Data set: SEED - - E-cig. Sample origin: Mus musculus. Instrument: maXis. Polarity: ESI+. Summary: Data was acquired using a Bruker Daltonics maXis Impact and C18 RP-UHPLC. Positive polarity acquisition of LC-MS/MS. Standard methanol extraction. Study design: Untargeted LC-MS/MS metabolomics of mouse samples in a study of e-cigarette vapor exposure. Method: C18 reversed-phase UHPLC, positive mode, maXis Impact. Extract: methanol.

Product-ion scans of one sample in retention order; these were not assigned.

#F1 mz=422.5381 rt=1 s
```
  415.9714:10
  394.9638:7
  393.9730:8
  331.9536:8
  167.0191:10
  149.0092:45
  132.0013:8
  130.9997:100
  112.9909:12
  98.9738:12
  82.9787:9
```

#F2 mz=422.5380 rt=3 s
```
  415.9725:11
  413.9838:8
  393.9706:10
  291.9337:5
  269.9383:7
  247.9303:5
  149.0102:41
  132.0027:6
  130.9998:100
  112.9876:14
  98.9724:10
```

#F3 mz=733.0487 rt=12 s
```
  698.0005:3
  645.0154:7
  644.0108:100
  641.0005:5
  623.0409:6
  622.0291:47
  602.0231:6
  377.0153:24
  149.0100:13
  130.9989:21
  115.0353:19
```

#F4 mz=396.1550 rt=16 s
```
  311.0376:30
  295.0645:50
  276.0944:26
  268.0957:34
  265.0367:37
  237.0014:15
  230.0706:55
  221.0315:16
  218.9935:26
  207.0686:12
  206.9939:14
  203.0207:23
  202.9995:17
  194.0605:27
  190.9974:22
  188.9834:12
  184.0483:81
  176.0490:14
  169.0408:15
  157.0416:100
  149.0426:12
  148.0365:99
  147.0184:17
  139.0316:29
  129.0521:15
  120.0230:25
  119.0667:13
  111.0198:14
```

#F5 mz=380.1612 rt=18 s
```
  297.0839:10
  280.0763:5
  279.0731:65
  261.0645:3
  260.1000:29
  250.0675:3
  249.0623:28
  214.0769:17
  205.0348:5
  199.0711:11
  187.0269:4
  186.0628:21
  175.0261:6
  168.0526:26
  157.0153:7
  153.0463:7
  149.0448:100
  149.0100:9
  140.0667:7
  140.0392:61
  131.0666:3
  131.0339:9
  130.9996:12
  125.0344:9
  119.0688:6
  112.0258:26
  103.0213:9
  75.0421:3
```

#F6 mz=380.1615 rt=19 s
```
  297.0837:10
  280.0756:6
  279.0731:56
  261.0627:4
  260.0995:28
  249.0627:24
  223.0460:4
  214.0761:23
  205.0366:6
  199.0707:9
  187.0266:5
  186.0633:21
  175.0247:7
  168.0527:25
  157.0149:6
  153.0469:7
  150.0463:4
  149.0446:100
  149.0115:8
  140.0661:13
  140.0395:66
  131.0339:10
  131.0000:10
  125.0341:12
  121.0316:3
  119.0682:6
  112.0264:32
  103.0209:8
```

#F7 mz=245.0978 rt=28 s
```
  245.0978:100
  243.0800:11
  191.0233:6
  173.0089:15
  164.9823:10
  154.9991:20
  149.0088:5
  131.0005:10
  127.0049:6
  111.0095:5
```

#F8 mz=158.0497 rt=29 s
```
  149.0100:34
  143.0705:5
  132.0755:5
  131.0676:8
  130.9992:52
  130.0647:20
  121.0326:9
  117.0551:12
  113.0305:4
  112.9889:40
  112.0259:76
  106.0264:5
  103.0215:13
  100.9890:13
  99.0194:9
  97.0211:9
  94.0171:6
  93.0184:78
  90.0138:9
  88.0169:5
  86.9738:10
  84.0138:100
  82.9791:33
  81.0081:13
  75.0082:47
  66.0033:15
  57.0009:6
  56.9662:15
```

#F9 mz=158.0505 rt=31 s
```
  149.0105:21
  144.0652:3
  130.9997:53
  130.0620:11
  121.0307:6
  118.9985:4
  117.0554:8
  114.0235:3
  113.9900:3
  112.9894:51
  112.0269:66
  103.0223:10
  100.9891:9
  99.0182:14
  98.9738:6
  94.0173:3
  93.0189:79
  90.0143:15
  86.9708:3
  85.0163:3
  84.0139:100
  82.9791:43
  81.0071:9
  75.0092:43
  71.9502:6
  66.0044:20
  56.9997:5
  56.9656:16
```

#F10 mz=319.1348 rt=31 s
```
  319.1359:100
  246.9764:10
  229.0147:21
  228.9705:14
  227.0886:4
  223.0471:8
  211.0090:10
  199.0065:12
  197.0107:6
  180.9940:15
  175.0256:4
  171.0614:26
  168.9958:4
  168.9727:4
  167.0222:5
  166.9755:12
  164.9760:4
  154.9803:10
  153.9875:5
  149.0107:19
  136.9316:5
  135.0295:5
  130.9996:30
```

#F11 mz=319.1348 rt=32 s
```
  319.1360:100
  246.9783:5
  230.0218:2
  229.0156:9
  228.9709:4
  223.0470:3
  211.0071:3
  199.0076:8
  197.9944:2
  197.0793:6
  191.0322:2
  188.9923:2
  184.9841:4
  180.9950:7
  171.0602:19
  168.9943:3
  166.9755:3
  154.9796:9
  154.9400:2
  153.9856:2
  150.9839:2
  149.0103:10
  136.9273:2
  131.0000:22
```

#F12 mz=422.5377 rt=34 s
```
  415.9723:4
  413.9734:12
  395.9572:3
  393.9670:10
  373.9611:6
  353.9558:3
  351.9572:6
  331.9540:6
  311.9459:4
  297.9878:6
  291.9394:3
  287.9430:4
  269.9363:3
  169.0216:5
  167.0210:5
  149.0094:46
  132.0039:5
  130.9993:100
  125.9903:4
  116.9819:5
  112.9882:15
  98.9731:6
```

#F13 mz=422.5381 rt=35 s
```
  415.9763:4
  413.9749:8
  411.9766:4
  393.9732:9
  373.9590:3
  351.9590:6
  309.9493:5
  291.9355:4
  289.9439:6
  288.9850:4
  274.9271:5
  269.9392:4
  247.9305:4
  167.0197:12
  151.0087:4
  149.0102:44
  134.9959:4
  130.9996:100
  118.9994:4
  112.9873:10
  100.9898:6
  98.9746:9
```

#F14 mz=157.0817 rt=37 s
```
  149.0100:22
  130.9995:56
  121.0311:3
  112.9894:47
  112.0267:59
  103.0191:15
  100.9914:7
  99.0180:9
  98.9728:9
  97.0199:8
  93.0191:87
  90.0137:12
  86.9724:6
  84.0135:100
  82.9795:49
  81.0073:11
  75.0089:42
  71.9507:6
  66.0041:32
  56.9991:4
  56.9653:19
```

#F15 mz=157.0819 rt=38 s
```
  149.0107:32
  130.9995:58
  121.0299:4
  116.9836:4
  112.9890:41
  112.0265:59
  103.0207:15
  100.9873:11
  99.0170:8
  98.9739:11
  97.0239:4
  93.0189:73
  90.0139:10
  84.0138:100
  83.9808:3
  82.9795:48
  81.0093:7
  75.0088:55
  71.9516:9
  66.0040:22
  57.0001:10
  56.9656:16
```

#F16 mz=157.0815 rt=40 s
```
  149.0095:27
  130.9995:54
  121.0309:10
  119.0070:4
  116.9813:8
  113.0284:4
  112.9897:47
  112.0268:74
  106.0279:7
  103.0216:16
  100.9899:9
  99.0192:13
  98.9736:11
  97.0203:4
  94.0174:6
  93.0184:93
  90.0125:16
  86.9748:5
  84.0141:100
  82.9795:68
  81.0090:7
  75.0087:64
  71.9501:9
  66.0032:17
  57.0000:9
  56.9660:23
```

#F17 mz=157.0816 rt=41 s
```
  149.0098:20
  131.0003:54
  112.9898:39
  112.0264:84
  106.0254:10
  103.0220:12
  100.9912:6
  99.0186:7
  98.9733:16
  97.0207:8
  94.0200:5
  93.0190:81
  90.0142:9
  86.9740:6
  84.0141:100
  82.9790:47
  81.0088:8
  75.0084:53
  66.0033:16
  56.9997:5
  56.9654:26
```

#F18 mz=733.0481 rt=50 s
```
  645.0123:10
  644.0107:100
  623.0270:3
  622.0279:21
  602.0220:2
  377.0135:12
  149.0111:7
  130.9977:4
  115.0345:9
```

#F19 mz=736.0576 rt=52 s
```
  646.0168:2
  645.0174:14
  644.0106:100
  622.0261:17
  377.0182:7
  149.0083:3
  130.9998:7
  115.0342:12
```

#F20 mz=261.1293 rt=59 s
```
  261.1292:100
  186.9834:1
  184.9867:2
  168.9731:1
  167.0198:3
  166.9772:2
  149.0097:14
  134.9923:1
  132.0032:2
  130.9998:27
  116.9831:1
  112.9900:4
  100.9899:1
```

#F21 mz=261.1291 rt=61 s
```
  261.1289:33
  184.9877:4
  168.9723:7
  167.0190:10
  166.9760:6
  150.0132:4
  149.0098:55
  134.9916:5
  132.0025:8
  130.9990:100
  112.9887:9
  98.9738:6
```

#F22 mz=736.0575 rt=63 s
```
  646.0197:3
  645.0124:15
  644.0106:100
  623.0317:1
  622.0269:16
  602.0220:2
  377.0172:5
  149.0129:2
  131.0008:5
  115.0346:13
```

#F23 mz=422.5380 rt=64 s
```
  415.9776:7
  413.9784:6
  393.9691:13
  373.9626:5
  353.9530:4
  351.9628:4
  331.9549:7
  291.9395:4
  289.9421:4
  270.9760:4
  267.9375:4
  248.9854:4
  167.0202:9
  149.0097:49
  134.9888:4
  132.0040:5
  130.9993:100
  116.9870:4
  112.9889:8
  98.9736:6
  82.9790:5
  56.9666:4
```

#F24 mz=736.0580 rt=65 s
```
  646.0366:2
  645.0173:16
  644.0110:100
  623.0376:3
  622.0279:15
  602.0195:2
  377.0179:5
  149.0108:3
  131.0000:5
  115.0347:12
```

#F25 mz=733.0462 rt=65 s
```
  645.0125:8
  644.0111:100
  623.0340:3
  622.0292:16
  602.0253:3
  377.0190:4
  149.0087:3
  130.9992:10
  115.0348:11
```

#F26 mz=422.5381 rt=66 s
```
  415.9684:7
  413.9749:8
  393.9720:7
  377.0128:3
  373.9618:6
  353.9586:4
  351.9595:4
  331.9513:5
  329.9556:3
  317.9891:3
  289.9432:6
  223.0516:4
  167.0213:5
  149.0098:40
  132.0010:4
  131.0000:100
  116.9811:4
  112.9890:16
  100.9857:4
  98.9734:9
```

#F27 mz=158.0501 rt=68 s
```
  149.0079:22
  130.9996:65
  121.0316:15
  116.9858:5
  112.9894:49
  112.0269:82
  106.0266:12
  103.0202:23
  100.9884:10
  99.0192:17
  98.9735:15
  97.0220:11
  94.0171:8
  93.0192:82
  90.0148:22
  88.0149:6
  84.0136:100
  82.9786:64
  81.0082:11
  75.0082:54
  66.0050:10
  56.9650:14
```

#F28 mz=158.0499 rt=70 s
```
  149.0090:15
  130.9994:49
  130.0602:4
  121.0333:5
  116.9829:5
  113.9929:4
  112.9906:32
  112.0264:69
  106.0266:5
  103.0216:14
  100.9889:10
  99.0180:10
  98.9734:4
  97.0216:9
  93.0188:76
  90.0125:11
  88.0156:4
  86.9762:7
  84.0135:100
  82.9792:43
  81.0094:10
  75.0082:32
  72.0033:4
  71.9524:4
  66.0045:14
  56.9653:9
```

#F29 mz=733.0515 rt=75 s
```
  645.0110:12
  644.0103:100
  623.0289:3
  622.0262:18
  602.0130:2
  377.0157:7
  149.0099:4
  130.9992:10
  115.0347:15
```

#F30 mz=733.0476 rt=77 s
```
  645.0153:11
  644.0101:100
  623.0357:3
  622.0280:20
  602.0206:3
  377.0150:10
  149.0113:6
  132.0040:2
  130.9987:10
  115.0347:11
```

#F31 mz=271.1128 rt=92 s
```
  271.1130:3
  195.0153:4
  188.9890:5
  180.9927:2
  178.0073:3
  177.0048:40
  169.9794:3
  167.0206:8
  151.9694:4
  149.0104:49
  134.9944:3
  132.0004:5
  130.9994:100
  112.9881:6
  102.9878:3
  98.9751:4
  86.9739:2
```

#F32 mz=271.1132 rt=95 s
```
  271.1142:6
  195.0165:10
  178.0117:3
  177.0051:46
  167.0202:10
  149.0103:52
  132.0015:5
  130.9991:100
  130.0015:3
  116.9822:4
  112.9896:15
  98.9734:5
```

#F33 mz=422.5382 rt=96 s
```
  415.9774:3
  413.9751:6
  393.9701:9
  373.9619:4
  331.9519:8
  329.0016:5
  288.9799:4
  287.9464:4
  270.9763:3
  269.9348:4
  167.0204:7
  149.0106:43
  134.9938:7
  130.9996:100
  118.9795:3
  116.9831:5
  112.9906:15
  98.9738:8
```

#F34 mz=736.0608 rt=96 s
```
  646.0180:2
  645.0159:13
  644.0105:100
  623.0319:2
  622.0306:15
  602.0263:1
  377.0144:7
  167.0206:1
  149.0108:2
  130.9982:4
  115.0343:10
```

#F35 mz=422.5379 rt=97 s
```
  415.9726:5
  413.9742:7
  393.9715:8
  377.0182:7
  351.9572:7
  349.9565:5
  333.9459:4
  331.9539:10
  290.9302:4
  289.9414:5
  288.9796:4
  287.9435:5
  167.0210:12
  151.0062:5
  149.0096:46
  132.0029:6
  130.9996:100
  116.9821:3
  112.9902:12
  98.9737:7
  58.9614:5
```

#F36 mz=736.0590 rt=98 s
```
  646.0043:2
  645.0156:16
  644.0129:100
  623.0243:2
  622.0286:17
  602.0243:2
  377.0155:7
  167.0197:1
  149.0100:4
  130.9993:5
  115.0351:12
```

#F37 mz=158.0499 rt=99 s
```
  149.0108:27
  130.9997:53
  121.0310:4
  116.9832:5
  112.9893:51
  112.0258:68
  106.0262:5
  103.0211:9
  100.9901:6
  99.0206:7
  98.9741:8
  97.0219:10
  93.0187:83
  90.0122:11
  86.9748:7
  84.0140:100
  82.9793:41
  81.0091:5
  75.0088:47
  66.0040:24
  57.0005:7
  56.9655:16
```

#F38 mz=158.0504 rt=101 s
```
  149.0100:23
  132.0001:5
  130.9992:40
  116.9830:5
  112.9889:26
  112.0269:68
  106.0269:5
  103.0225:8
  100.9895:5
  99.0187:7
  98.9732:8
  97.0216:4
  94.0176:6
  93.0184:70
  90.0133:13
  86.9741:6
  84.0139:100
  82.9791:38
  75.0076:42
  71.9504:7
  66.0043:16
  56.9995:5
  56.9652:14
```

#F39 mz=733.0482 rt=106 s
```
  645.0137:8
  644.0101:100
  623.0303:3
  622.0259:22
  602.0220:3
  377.0148:7
  149.0078:3
  130.9989:10
  115.0340:9
```

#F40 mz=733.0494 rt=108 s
```
  645.0162:9
  644.0113:100
  623.0337:3
  622.0291:18
  602.0247:2
  377.0182:12
  149.0104:5
  131.0018:6
  115.0363:9
```

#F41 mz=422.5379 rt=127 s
```
  413.9757:6
  413.9476:3
  393.9659:9
  373.9697:4
  371.9666:4
  331.9562:6
  309.9528:4
  289.9407:4
  247.9326:3
  167.0227:9
  149.0095:34
  133.0015:4
  130.9995:100
  118.9962:3
  112.9888:18
  98.9734:8
  86.9746:6
```

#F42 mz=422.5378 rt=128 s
```
  415.9729:5
  413.9723:5
  393.9683:12
  373.9611:6
  352.9458:3
  351.9590:7
  349.9655:4
  333.9466:3
  331.9460:5
  329.9565:5
  309.9481:3
  307.9898:3
  288.9828:4
  287.9420:4
  167.0222:4
  149.0094:39
  130.9991:100
  112.9902:17
  100.9876:3
  98.9737:8
  86.9730:5
  82.9782:6
  58.9617:4
```

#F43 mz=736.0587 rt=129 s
```
  646.0153:2
  645.0139:12
  644.0110:100
  643.8878:1
  623.0271:2
  622.0287:18
  602.0168:1
  377.0143:8
  367.0096:1
  149.0134:3
  130.9995:6
  115.0353:9
```

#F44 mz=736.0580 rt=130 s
```
  646.0242:3
  645.0135:17
  644.0103:100
  640.9932:2
  623.0375:2
  622.0295:21
  602.0133:2
  377.0170:6
  149.0122:5
  130.9996:10
  115.0351:15
```

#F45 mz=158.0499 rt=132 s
```
  149.0102:24
  130.9998:61
  112.9898:45
  112.0265:64
  106.0260:5
  103.0205:14
  100.9904:6
  99.0193:22
  98.9737:6
  95.0163:8
  93.0189:100
  90.0126:8
  84.0135:77
  82.9792:26
  75.0085:48
  67.9997:5
  66.0024:6
  56.9663:8
```

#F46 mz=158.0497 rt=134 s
```
  149.0096:15
  131.0000:57
  116.9815:8
  112.9901:58
  112.0258:57
  103.0220:21
  100.9884:7
  99.0191:7
  98.9749:10
  97.0220:5
  94.0185:8
  93.0193:64
  90.0142:18
  84.0136:100
  82.9791:46
  75.0085:31
  66.0033:12
  56.9999:6
  56.9659:11
```

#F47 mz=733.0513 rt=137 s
```
  645.0151:10
  644.0113:100
  623.0306:3
  622.0286:24
  602.0190:3
  377.0152:13
  149.0129:6
  131.0004:11
  115.0354:9
  112.9890:2
```

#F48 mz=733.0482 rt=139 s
```
  645.0140:11
  644.0138:100
  624.0469:2
  623.0312:4
  622.0311:27
  602.0266:2
  377.0148:16
  167.0223:2
  149.0115:7
  131.0009:14
  115.0349:11
```

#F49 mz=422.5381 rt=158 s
```
  415.9681:3
  413.9768:5
  395.9617:3
  393.9677:10
  373.9539:3
  351.9576:6
  333.9446:4
  332.9343:5
  331.9496:4
  291.9352:4
  288.9815:3
  285.9464:3
  269.9363:7
  167.0238:9
  149.0111:43
  131.9986:5
  130.9997:100
  112.9889:16
  98.9715:5
```

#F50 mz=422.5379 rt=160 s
```
  415.9765:9
  413.9775:6
  393.9650:12
  373.9687:5
  353.9523:4
  332.9385:3
  331.9560:7
  311.9458:3
  298.9859:3
  291.9387:5
  289.9417:6
  247.9418:3
  167.0207:3
  151.0060:6
  149.0103:33
  134.9880:3
  132.0058:4
  130.9989:100
  112.9894:15
  100.9891:6
  98.9738:12
```

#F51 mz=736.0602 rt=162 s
```
  646.0063:1
  645.0157:11
  644.0114:100
  641.0016:1
  623.0340:4
  622.0274:16
  602.0292:3
  397.0279:1
  377.0162:10
  149.0104:5
  131.0014:11
  115.0352:8
```
